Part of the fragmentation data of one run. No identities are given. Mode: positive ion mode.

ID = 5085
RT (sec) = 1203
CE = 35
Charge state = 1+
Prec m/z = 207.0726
#m/z	интенсивность
51.9227	158
66.0434	139
71.9088	152
75.0744	151
81.9428	144
85.9277	187
90.9467	153
143.0303	999
198.9709	398

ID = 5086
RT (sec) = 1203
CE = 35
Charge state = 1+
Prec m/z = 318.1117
#m/z	интенсивность
201.0064	53
219.0173	88
230.0331	133
248.0437	479
254.0332	230
268.0492	80
268.9459	47
270.0641	186
272.0439	113
272.0796	183
277.0856	50
286.0600	50
288.0746	159
290.0903	839
294.9372	59
295.0959	743
313.1064	999
318.1124	126

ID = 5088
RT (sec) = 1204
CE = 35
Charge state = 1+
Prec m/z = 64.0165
#m/z	интенсивность
51.0191	999
52.3874	994

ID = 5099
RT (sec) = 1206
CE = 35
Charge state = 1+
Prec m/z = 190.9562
#m/z	интенсивность
69.0671	45
72.0571	41
75.1021	42
108.9047	61
117.0741	48
190.9564	999

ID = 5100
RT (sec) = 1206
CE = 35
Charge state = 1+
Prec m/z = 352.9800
#m/z	интенсивность
51.9302	157
56.9248	169
89.8627	204
100.0365	177
148.1653	180
175.8106	194
192.9893	999
211.0003	706
216.0055	589
234.0159	481
239.0218	294
241.8730	206
247.2699	182
279.0406	200
281.8150	204
308.8873	261
323.0525	216
326.8853	378

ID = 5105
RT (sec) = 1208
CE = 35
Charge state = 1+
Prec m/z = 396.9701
#m/z	интенсивность
71.9323	385
86.1093	355
192.9892	988
211.0003	695
216.0049	494
221.7819	410
234.0164	576
261.9766	374
274.9601	469
326.8862	585
329.9063	373
370.8963	999

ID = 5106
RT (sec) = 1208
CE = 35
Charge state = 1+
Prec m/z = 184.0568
#m/z	интенсивность
117.0512	369
118.0350	254
119.9876	85
135.0614	306
136.0455	243
136.9963	278
137.9974	974
143.0302	177
143.0484	104
155.0068	419
156.0078	999
160.0124	70
161.0134	336
161.0406	486
161.0593	106
178.0232	96
179.0239	511
179.0513	228

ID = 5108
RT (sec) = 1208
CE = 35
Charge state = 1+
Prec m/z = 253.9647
#m/z	интенсивность
77.8749	25
104.0645	30
134.9679	26
145.8704	33
199.1394	28
212.9384	999
230.9489	903
247.9064	27
248.9468	389
253.9648	116

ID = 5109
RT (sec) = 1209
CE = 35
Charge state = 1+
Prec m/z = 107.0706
#m/z	интенсивность
79.0548	999
91.0547	790
93.9251	690

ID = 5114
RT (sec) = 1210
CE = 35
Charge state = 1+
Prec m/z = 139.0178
#m/z	интенсивность
56.9655	999
82.9088	125
97.9917	145
107.0150	132
116.0023	207
134.0129	226

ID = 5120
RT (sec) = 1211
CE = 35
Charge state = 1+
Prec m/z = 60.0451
#m/z	интенсивность
60.0451	999
60.0673	7
60.0815	8

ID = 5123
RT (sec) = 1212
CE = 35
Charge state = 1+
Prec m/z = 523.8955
#m/z	интенсивность
59.0107	117
60.9419	120
68.0294	114
112.8428	121
122.8525	133
136.0433	134
176.9626	118
200.8998	119
203.9979	135
214.1566	602
214.1698	999
272.9622	522
301.9990	276
379.3352	152
386.8971	162
435.0707	127
444.2582	135
510.0751	141

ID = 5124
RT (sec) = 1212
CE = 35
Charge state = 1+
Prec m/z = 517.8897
#m/z	интенсивность
62.9569	811
82.0948	885
107.1089	752
109.0738	938
118.0882	999
192.8069	875
217.9426	816
218.9951	856
226.9815	884
249.0570	811
310.9596	935
345.7374	849
350.2720	919
357.8327	928
467.7313	903
476.9236	920

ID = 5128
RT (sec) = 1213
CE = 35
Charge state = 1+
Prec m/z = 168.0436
#m/z	интенсивность
78.0224	24
84.0118	65
100.0248	30
102.0223	827
104.0016	37
120.0327	663
122.0120	363
125.0380	64
140.0038	28
140.0222	155
143.0486	30
145.0278	999
163.0199	52
163.0382	374
168.0435	91

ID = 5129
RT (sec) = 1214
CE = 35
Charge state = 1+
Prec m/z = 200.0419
#m/z	интенсивность
74.0969	144
132.9661	175
134.9985	124
135.9921	124
135.9998	527
149.9036	116
150.9767	443
154.0040	118
154.0102	688
158.9623	135
159.0156	713
168.9868	130
176.9517	135
176.9806	255
176.9890	132
177.0264	999
194.9864	498
200.0421	192

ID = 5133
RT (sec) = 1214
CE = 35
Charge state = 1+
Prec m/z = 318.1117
#m/z	интенсивность
146.0661	40
201.0066	70
219.0170	76
220.2323	65
230.0331	144
248.0435	449
254.0332	232
268.0489	88
270.0643	192
272.0441	124
272.0797	169
286.0591	69
288.0744	176
290.0904	703
294.9371	64
295.0959	723
313.1064	999
318.1125	123

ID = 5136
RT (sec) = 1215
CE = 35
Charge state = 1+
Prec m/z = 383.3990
#m/z	интенсивность
82.0970	330
163.0579	300
207.9268	296
239.0801	400
266.9569	999
267.9585	508
282.9365	429
290.9251	549
308.9355	524
340.8316	286

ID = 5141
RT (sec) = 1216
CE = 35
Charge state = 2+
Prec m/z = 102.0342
#m/z	интенсивность
56.9656	303
59.0610	46
60.9584	999
61.1285	39
67.5105	122
71.9880	47
73.0326	41
74.0607	272
74.0970	151
75.0472	48
76.5157	73
78.9977	58
79.0185	382
88.0236	259
90.5263	60
97.0081	927
120.0240	214
120.0328	41

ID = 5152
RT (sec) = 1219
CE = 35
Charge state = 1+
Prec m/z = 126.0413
#m/z	интенсивность
61.9460	123
66.0280	125
70.0431	118
84.0561	143
84.9603	140
85.0515	379
85.8661	131
94.9807	115
101.0255	836
102.0224	984
103.0193	172
103.0256	806
119.0361	424
120.0144	203
120.0328	778
120.0372	122
121.0152	999
121.0361	594

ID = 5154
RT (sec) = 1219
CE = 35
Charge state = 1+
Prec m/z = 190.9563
#m/z	интенсивность
62.9008	37
69.0421	49
81.9558	44
116.0711	44
117.0743	75
190.9563	999

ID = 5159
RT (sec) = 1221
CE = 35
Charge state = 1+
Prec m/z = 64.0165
#m/z	интенсивность
57.2949	999

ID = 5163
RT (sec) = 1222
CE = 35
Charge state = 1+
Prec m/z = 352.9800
#m/z	интенсивность
128.9728	182
192.9894	794
204.8592	173
210.9998	999
216.0052	861
217.9239	957
217.9331	274
234.0156	663
254.0299	180
272.2940	199
326.8842	221

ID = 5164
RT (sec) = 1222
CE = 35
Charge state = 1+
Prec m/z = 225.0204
#m/z	интенсивность
70.0658	38
96.0813	170
113.1073	25
116.9885	42
134.9989	642
139.1229	43
153.0094	627
158.0149	736
175.9924	33
176.0254	999
179.0054	76
181.0307	89
196.9578	32
198.9711	27
199.0415	84
208.1808	126
218.1634	91
219.9736	28

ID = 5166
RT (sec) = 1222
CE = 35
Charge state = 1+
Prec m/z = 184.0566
#m/z	интенсивность
100.0248	85
117.0511	364
118.0351	192
119.9876	115
135.0616	278
136.0455	225
136.9963	269
137.9974	793
143.0304	258
143.0487	73
155.0067	345
156.0078	999
161.0134	229
161.0408	541
161.0591	113
178.0229	146
179.0240	396
179.0513	229

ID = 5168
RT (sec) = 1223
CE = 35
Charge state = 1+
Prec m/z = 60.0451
#m/z	интенсивность
60.0451	999
60.0673	5
60.0815	8

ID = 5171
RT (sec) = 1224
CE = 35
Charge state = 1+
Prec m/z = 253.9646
#m/z	интенсивность
59.0358	30
71.9574	42
91.0505	34
164.8816	35
212.9383	999
215.0200	221
215.0332	114
230.9488	993
248.9466	434
253.9646	104

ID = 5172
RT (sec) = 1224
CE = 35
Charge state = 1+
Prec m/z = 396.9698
#m/z	интенсивность
69.0040	290
77.0419	306
99.9528	331
115.1407	328
179.9914	286
187.1789	294
192.9893	999
207.1453	350
211.0003	440
216.0053	807
226.9473	371
239.0212	340
246.7977	328
299.1280	589
301.7795	363
326.8863	742
370.8991	419

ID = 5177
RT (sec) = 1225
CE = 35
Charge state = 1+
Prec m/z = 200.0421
#m/z	интенсивность
51.0525	84
74.0970	110
132.9656	117
134.0125	103
135.9918	103
136.0000	587
150.9767	349
152.9742	146
153.0096	110
154.0102	538
159.0159	459
176.9804	209
177.0182	168
177.0262	999
186.0759	89
194.9873	755

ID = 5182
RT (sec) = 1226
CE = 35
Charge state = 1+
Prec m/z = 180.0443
#m/z	интенсивность
116.9886	39
134.9989	837
153.0094	999
158.0149	320
176.0254	505

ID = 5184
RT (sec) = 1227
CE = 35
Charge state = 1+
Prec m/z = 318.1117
#m/z	интенсивность
128.0559	42
146.0664	32
201.0070	73
219.0173	89
230.0331	106
248.0437	430
254.0331	248
268.0490	79
270.0639	151
272.0434	152
272.0801	162
286.0594	57
288.0750	134
290.0903	731
294.9371	33
295.0957	680
313.1064	999
318.1129	105

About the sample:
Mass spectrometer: Q Exactive
Setting: Puget Sound seawater, 8 m depth, summer
Time: 0 hours
Method: HILIC positive mode DDA
Material: marine particulate matter on filter
Treatment: 13C7,15N-labelled homarine
Dose: 90 nM
Latitude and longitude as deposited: 48.15 N, 123.01 W
Project: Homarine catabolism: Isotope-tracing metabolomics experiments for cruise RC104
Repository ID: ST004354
